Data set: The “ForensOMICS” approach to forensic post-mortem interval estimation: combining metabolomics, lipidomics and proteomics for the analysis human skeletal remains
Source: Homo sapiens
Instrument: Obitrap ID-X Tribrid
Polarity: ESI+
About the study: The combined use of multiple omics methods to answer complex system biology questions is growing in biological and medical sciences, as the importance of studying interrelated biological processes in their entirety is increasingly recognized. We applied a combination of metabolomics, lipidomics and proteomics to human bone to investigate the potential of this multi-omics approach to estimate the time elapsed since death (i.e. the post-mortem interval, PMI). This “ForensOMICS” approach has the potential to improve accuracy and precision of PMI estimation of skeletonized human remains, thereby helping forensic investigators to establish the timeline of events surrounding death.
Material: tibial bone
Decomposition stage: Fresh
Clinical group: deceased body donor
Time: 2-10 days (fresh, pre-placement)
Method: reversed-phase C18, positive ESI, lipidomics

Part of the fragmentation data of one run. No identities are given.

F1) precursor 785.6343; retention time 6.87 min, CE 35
strong (>30%): 184.0738
medium (5-30%): 86.0966 125.0001 185.0773
weak (<5%): 95.0856 109.1013 227.1279 313.2751 383.2453 454.3644 468.3777 478.3625 489.3591 493.3889 494.3554 494.3938 511.3631 529.3914 576.5093 592.5039 613.4832

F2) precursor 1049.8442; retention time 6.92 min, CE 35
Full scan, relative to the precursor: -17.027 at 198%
strong (>30%): 128.1132 135.1510 138.9163 138.9232 139.1152 143.9106 176.9483 281.1406 289.2262 293.2119 414.9752 508.9634 631.4982 996.6283

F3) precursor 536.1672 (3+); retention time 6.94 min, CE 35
strong (>30%): 262.2536 299.0626 503.1096 518.4950
medium (5-30%): 149.0452 167.0558 173.4634 239.0956 250.2536 280.2644 344.9778 359.0300 415.0385 500.4847 519.1403 536.1669
weak (<5%): 173.4539 223.0643 225.0433 236.2379 256.2647 264.2692 281.0518 283.0312 297.0826 300.0634 341.1121 416.0391 457.1462 488.4852 504.1101 953.7719 1033.5562 1229.9666 1405.7051 1479.6207

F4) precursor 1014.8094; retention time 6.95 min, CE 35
strong (>30%): 105.0702 109.1013 111.0920 113.9956 123.1168 127.0137 128.0623 130.0853 150.8796 151.1114 231.0101 275.2017 277.2175 282.7746 293.2108 313.2747 342.3535 467.3710 505.9579 544.0208 589.4788 591.4951 599.5036 601.5188 615.5001 617.5171 933.7225
medium (5-30%): 107.0855

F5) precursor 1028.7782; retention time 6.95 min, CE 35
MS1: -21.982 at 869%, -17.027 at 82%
strong (>30%): 101.9261 105.0699 107.0851 109.1013 111.0918 115.9356 117.0698 121.1014 129.0700 133.1015 135.1168 160.1921 176.9568 199.0897 277.2166 286.1070 397.4142 477.2422 575.5041 599.4990 601.5188 763.8214 766.6434 967.7256

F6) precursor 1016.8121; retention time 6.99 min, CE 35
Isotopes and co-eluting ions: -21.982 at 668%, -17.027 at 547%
strong (>30%): 102.8676 105.0701 107.0855 109.1013 113.9231 116.1142 121.1013 123.1171 132.9378 134.0782 167.7908 185.9527 215.7552 238.8172 259.2061 327.7483 334.8481 444.0952 474.6885 485.2162 601.5172 615.5033 617.5145 846.8906 917.7231 935.7267
medium (5-30%): 103.0172 104.0955

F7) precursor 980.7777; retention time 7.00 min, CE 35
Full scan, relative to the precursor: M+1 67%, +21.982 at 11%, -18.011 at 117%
strong (>30%): 105.0699 107.0856 109.1012 119.0856 121.1012 123.1169 133.1012 135.1169 137.0964 149.1326 151.1120 263.2376 275.2011 277.2168 291.1957 293.2117 313.2744 339.2907 479.3745 493.3904 505.3538 507.3685 531.4048 589.4844 591.4981 601.5198 611.4688 613.4846 615.4991 617.5148 627.4624 629.4790 631.4948 645.4740 867.7068 980.7742

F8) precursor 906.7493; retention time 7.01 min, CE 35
strong (>30%): 93.0701 95.0856 97.1014 105.0699 107.0856 109.1012 119.0857 121.1012 123.1169 133.1013 135.1171 147.1170 159.1171 163.1117 179.1437 191.1431 195.8978 261.2225 277.2168 293.2114 365.2369 394.6547 516.4164 547.4759 563.4691 565.8724 589.4830 603.4625 753.7634
medium (5-30%): 95.0493 133.0862 143.1477 149.1325

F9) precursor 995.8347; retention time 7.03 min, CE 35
strong (>30%): 105.0699 107.0857 109.1016 117.9241 121.1014 133.1014 135.1171 146.9746 151.1117 161.1323 205.1451 209.2061 217.1218 261.2228 313.2149 317.2457 339.2909 493.3911 534.4237 575.5090 602.5235 618.5192 644.8603 755.1522 876.7689 896.7448

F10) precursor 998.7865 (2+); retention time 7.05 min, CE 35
strong (>30%): 173.4591 299.0625 355.0713 359.0300 371.1031 429.0898 998.7892
medium (5-30%): 225.0431 261.2222 277.2169 279.2331 285.0103 293.2122 313.2744 356.0727 360.0305 372.1036 445.1210 467.3745 479.3731 481.3915 491.3740 493.3891 495.4047 507.3678 507.4079 521.3853 545.3853 547.4739 575.5028 591.4982 601.5193 617.5161 619.5245 895.7333 980.7777

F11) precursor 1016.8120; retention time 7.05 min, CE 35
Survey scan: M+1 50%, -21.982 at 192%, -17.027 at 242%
strong (>30%): 100.9209 105.0696 107.0857 109.1013 119.0854 121.1015 131.0858 133.1015 135.1164 137.0222 157.1015 208.1206 225.8471 277.2166 313.2737 339.2923 354.2082 575.5036 599.5049 615.4992 617.4214 617.5099 694.5837 744.8151 777.1446

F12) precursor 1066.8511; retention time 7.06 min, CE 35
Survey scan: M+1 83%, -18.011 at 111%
strong (>30%): 109.1013 116.8740 125.8915 133.1017 219.7896 280.0755 307.2570 355.7568 617.5173 625.5344 645.0911 647.9919

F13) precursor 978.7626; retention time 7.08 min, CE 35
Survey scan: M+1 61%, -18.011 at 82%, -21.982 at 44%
strong (>30%): 97.1012 105.0699 107.0856 109.1013 119.0856 121.1012 131.0858 133.1013 135.1169 137.0962 147.1170 149.1327 151.1119 161.1328 175.1121 261.2224 273.1851 275.2010 277.2170 291.1962 293.2115 339.2903 493.3891 589.4832 599.5034 601.5200 611.4702 613.4828 615.4988 617.5145 629.4780 631.4942 643.4562 645.4755 647.4897 893.7263

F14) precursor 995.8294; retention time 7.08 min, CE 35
strong (>30%): 105.0700 107.0856 109.1012 121.1012 123.1171 125.0961 131.0856 133.1015 135.1171 143.0859 147.1170 149.1327 151.1117 275.2013 277.2168 294.2154 339.2904 492.3777 493.3907 494.3943 506.3937 508.3687 531.4050 532.4141 533.4207 534.4237 600.5101 601.5189 602.5247 615.4963 616.5051 618.5189 619.5272 878.7325 896.7424 949.7108

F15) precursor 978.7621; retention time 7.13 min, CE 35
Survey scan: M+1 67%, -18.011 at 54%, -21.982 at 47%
strong (>30%): 105.0700 107.0855 109.1013 119.0858 121.1013 123.1169 133.1013 135.1170 145.1015 149.1328 151.1119 159.1171 259.2063 261.2221 275.2014 277.2167 291.1958 293.2117 339.2907 493.3907 505.3542 575.5043 589.4846 599.5043 601.5200 611.4677 613.4841 615.4999 617.5134 629.4786 643.4576 647.4890 862.6069 893.7256 909.7203 925.7191

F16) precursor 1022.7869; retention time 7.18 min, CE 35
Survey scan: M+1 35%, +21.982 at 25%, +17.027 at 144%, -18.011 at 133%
strong (>30%): 105.0699 107.0855 109.1012 117.0699 119.0855 121.1013 123.1170 125.0962 133.1012 135.1171 147.1174 151.1119 161.1327 173.1328 243.2111 261.2215 275.2009 277.2170 293.2115 313.2744 339.2896 491.3748 493.3909 505.3555 533.4243 599.5066 601.5206 615.4998 617.5161 619.5284 779.6208 893.7216 1022.7943
medium (5-30%): 131.0858 629.4781 631.4932

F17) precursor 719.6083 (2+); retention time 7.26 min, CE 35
strong (>30%): 184.0738
medium (5-30%): 173.4632 719.6035
weak (<5%): 125.0000 173.4541 185.0776

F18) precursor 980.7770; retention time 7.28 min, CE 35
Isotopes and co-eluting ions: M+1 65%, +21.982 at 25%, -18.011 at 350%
strong (>30%): 97.1015 105.0699 107.0856 109.1013 119.0856 121.1013 123.1170 125.0964 133.1012 135.1170 137.0963 149.1325 159.1172 161.1326 261.2218 275.2011 277.2169 293.2119 313.2748 339.2906 465.3596 467.3751 491.3745 493.3904 495.4033 545.3846 573.4897 575.5018 589.4831 591.4952 601.5202 613.4833 617.5151 631.4943 767.6185 867.7070

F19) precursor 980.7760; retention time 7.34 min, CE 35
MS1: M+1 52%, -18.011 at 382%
strong (>30%): 105.0701 107.0855 109.1012 119.0858 121.1013 131.0858 133.1013 135.1172 147.1167 149.1326 155.1071 159.1174 177.1274 259.2065 261.2229 277.2167 339.2897 463.3442 465.3590 467.3733 493.3916 503.3775 507.3671 507.4052 547.3992 573.4894 591.4955 601.5200 613.4823 615.4992 617.5156 745.6023 767.6195 867.7054
medium (5-30%): 151.1116 631.4948

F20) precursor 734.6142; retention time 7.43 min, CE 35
strong (>30%): 184.0738
medium (5-30%): 86.0966 125.0001
weak (<5%): 185.0773 186.0781

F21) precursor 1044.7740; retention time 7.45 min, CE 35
strong (>30%): 956.6881 1044.7758
medium (5-30%): 112.9385 124.0313 128.9282 136.9453 156.0821 180.9740 403.7297 644.3256 680.8082 731.8163 783.6188 868.6010 938.6822 942.1282 1026.7758

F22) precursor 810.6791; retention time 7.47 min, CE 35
strong (>30%): 184.0737
medium (5-30%): 125.0001

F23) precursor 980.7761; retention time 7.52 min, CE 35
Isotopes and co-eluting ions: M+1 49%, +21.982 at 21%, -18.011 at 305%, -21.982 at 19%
strong (>30%): 97.1013 105.0699 107.0855 109.1013 119.0857 121.1012 131.0856 133.1014 135.1169 149.1329 151.1119 161.1331 261.2217 277.2168 293.2117 313.2747 339.2895 467.3760 489.3595 490.8502 493.3897 573.4890 575.5052 589.4835 590.4907 591.4970 601.5186 611.4712 615.4990 617.5129 619.5258 629.4781 753.6065 767.6201 867.7106 980.7884

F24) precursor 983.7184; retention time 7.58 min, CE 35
strong (>30%): 983.7324
medium (5-30%): 105.0699 107.0856 109.1011 111.0918 121.1012 123.1169 133.1012 135.1168 261.2217 293.2112 313.2746 467.3734 492.3767 493.3898 494.3946 496.4095 508.3708 575.5030 576.5070 601.5208 602.5201 604.5351 614.4864 616.5027 618.5179 620.5342 632.4988 689.5349 811.6099 829.6138 853.5828 895.6232
weak (<5%): 131.0856 339.2907 634.5139

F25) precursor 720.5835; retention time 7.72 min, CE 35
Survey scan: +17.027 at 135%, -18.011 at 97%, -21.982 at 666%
strong (>30%): 85.0287 87.8706 95.0861 124.9547 133.0868 165.0922 175.9505 184.0753 421.3000 438.3262 447.3160 449.3305 475.3470 477.3601 503.3781 521.4594 575.5052 579.5353 586.6133

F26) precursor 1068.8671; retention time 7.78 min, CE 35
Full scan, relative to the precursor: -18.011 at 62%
strong (>30%): 107.0856 121.1008 122.1453 128.9631 164.9275 193.0308 207.8163 212.9524 257.1027 277.2168 282.0919 317.2483 337.9513 355.9758 386.4440 534.5962 580.2896 588.8635 617.5200 644.8560 682.6424 714.4695 763.3048 849.5007 1068.8729

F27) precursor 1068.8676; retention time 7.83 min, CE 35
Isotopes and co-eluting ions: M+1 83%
strong (>30%): 102.9667 103.0214 109.1014 120.1080 121.1011 142.8411 148.1369 151.9015 155.0592 162.8329 162.9733 163.1122 277.2165 577.5203 601.5256 611.4730 652.9461

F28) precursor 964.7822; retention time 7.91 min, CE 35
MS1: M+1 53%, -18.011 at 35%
strong (>30%): 97.1014 105.0700 107.0856 109.1012 119.0856 121.1013 123.1170 131.0856 133.1013 135.1170 147.1170 149.1328 151.1123 161.1328 163.1123 171.1175 259.2069 261.2216 277.2169 293.2122 313.2745 339.2913 491.3748 493.3904 507.3685 507.4063 531.4041 533.4193 575.5042 601.5192 611.4675 613.4829 617.5141 828.6716 879.7355 895.7351

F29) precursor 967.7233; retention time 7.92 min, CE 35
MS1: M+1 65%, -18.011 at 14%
strong (>30%): 791.5452 861.6221 879.6329 967.7213
medium (5-30%): 247.1310 335.2200 567.4040 597.3784 655.4930 779.5446 807.5402 849.6213 949.7119
weak (<5%): 105.0700 109.1013 121.1013 149.1326 199.1259 277.2164 317.2100 509.2891 576.5082 579.3667 615.4959 616.5015 618.5203 620.5327 637.4810 685.4663 761.5366 763.5535 765.5304 825.5512 837.5869 851.6329 931.7029

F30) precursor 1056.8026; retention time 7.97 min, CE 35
strong (>30%): 195.1231 377.3279
medium (5-30%): 103.1341 131.8322 133.0861 151.0307 168.8187 312.7564 679.7320 814.6944 985.5980 1056.8075
weak (<5%): 117.0915 117.8652 129.0633

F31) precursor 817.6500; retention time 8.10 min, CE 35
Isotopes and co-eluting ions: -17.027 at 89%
strong (>30%): 89.0600 93.0701 95.0855 97.1014 107.0856 109.1014 117.0702 121.1011 133.0862 135.1171 135.1753 141.9499 177.1125 184.0735 220.0503 254.0909 281.2213 285.7378 285.8967 313.2740 514.9633 552.5074 602.5234 800.6208

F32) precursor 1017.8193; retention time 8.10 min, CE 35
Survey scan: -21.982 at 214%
strong (>30%): 109.1011 186.1738 243.0594 294.2160 392.8228 553.1909 575.5065 577.5199 578.5220 601.5195 604.5359 716.0975 1017.8117
medium (5-30%): 105.0700 107.0857 111.0915 117.8891 121.1014 130.1589 141.8755 141.9458

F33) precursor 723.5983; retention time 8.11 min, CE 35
strong (>30%): 95.0863 135.1178 424.3189 449.3325 450.3354 452.3513 478.3661 479.3791 480.3830 548.4817
medium (5-30%): 97.1019 103.0403 111.9361 121.1022 147.8073 252.1724 306.8624 450.3015 451.3457 683.2242

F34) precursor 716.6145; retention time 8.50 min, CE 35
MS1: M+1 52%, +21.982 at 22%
strong (>30%): 369.3562
medium (5-30%): 95.0863 109.1021 135.1181 147.1181 161.1340 175.1498
weak (<5%): 83.0862 89.0604 97.1020 103.0398 105.0708 107.0864 111.1178 119.0865 121.1022 123.1180 133.0871 133.1024 149.1339 189.1655 201.1657 203.1814 215.1815 217.1973 229.1974 233.2286 243.2131 257.2285 259.2445 287.2763 313.2766 369.3156 369.3282 443.3422 523.4781

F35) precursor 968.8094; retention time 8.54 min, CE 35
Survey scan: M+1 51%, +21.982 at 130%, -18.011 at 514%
strong (>30%): 105.0698 109.1012 123.1169 133.1009 135.1172 280.2739 287.9713 303.1602 330.8293 331.7075 339.2918 348.6936 435.6794 456.8790 509.0810 575.5039 577.5203 600.1384
medium (5-30%): 96.9656

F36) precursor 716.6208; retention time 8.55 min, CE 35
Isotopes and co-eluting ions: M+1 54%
strong (>30%): 369.3561
medium (5-30%): 95.0863 109.1021 135.1180 147.1181 161.1339
weak (<5%): 83.0862 89.0604 93.0706 97.1020 105.0708 107.0864 119.0866 121.1022 123.1179 133.0871 133.1023 149.1338 175.1498 189.1655 201.1657 203.1812 205.1968 215.1815 217.1974 219.2130 229.1971 233.2286 243.2132 247.2446 257.2288 259.2445 273.2604 287.2762 369.3153 369.3283

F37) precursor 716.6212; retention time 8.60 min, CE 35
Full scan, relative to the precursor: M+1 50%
strong (>30%): 369.3562
medium (5-30%): 95.0863 109.1021 135.1180 147.1182 161.1339
weak (<5%): 83.0862 89.0604 93.0707 97.1020 105.0707 107.0864 111.1178 119.0865 121.1023 123.1179 133.0870 133.1022 149.1339 165.1651 175.1498 189.1655 201.1657 203.1814 215.1816 219.2127 229.1973 233.2286 243.2131 257.2286 259.2447 273.2606 287.2762 295.2300 369.3151 369.3284

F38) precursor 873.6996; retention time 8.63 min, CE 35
strong (>30%): 91.0543 93.0700 95.0855 107.0861 109.1012 111.0917 121.1014 133.1011 135.1169 252.1593 271.1692 289.1801 293.2122 313.2741 351.2150 440.3474 441.3492 524.4763 525.4824 544.4473 546.4594 548.4773 549.4894 573.4167 573.4908 574.4171 575.5065 577.5192 599.4324 601.5217 602.4510 617.4395 627.4606 630.4823 855.6779 856.7525

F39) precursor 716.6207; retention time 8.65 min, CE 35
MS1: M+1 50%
strong (>30%): 369.3561
medium (5-30%): 95.0863 109.1021 135.1180 147.1181 161.1339 175.1498
weak (<5%): 83.0862 89.0604 93.0707 97.1020 105.0706 107.0863 111.1178 119.0865 121.1022 123.1178 133.0871 133.1022 149.1338 163.1496 189.1654 203.1816 205.1969 215.1815 219.2127 229.1973 233.2285 243.2131 247.2446 257.2291 259.2444 273.2602 287.2760 369.3153 369.3282

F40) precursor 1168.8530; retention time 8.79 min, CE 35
strong (>30%): 112.1152 120.9499 124.9090 280.0904 598.8065 825.4307 1050.2161 1138.3486
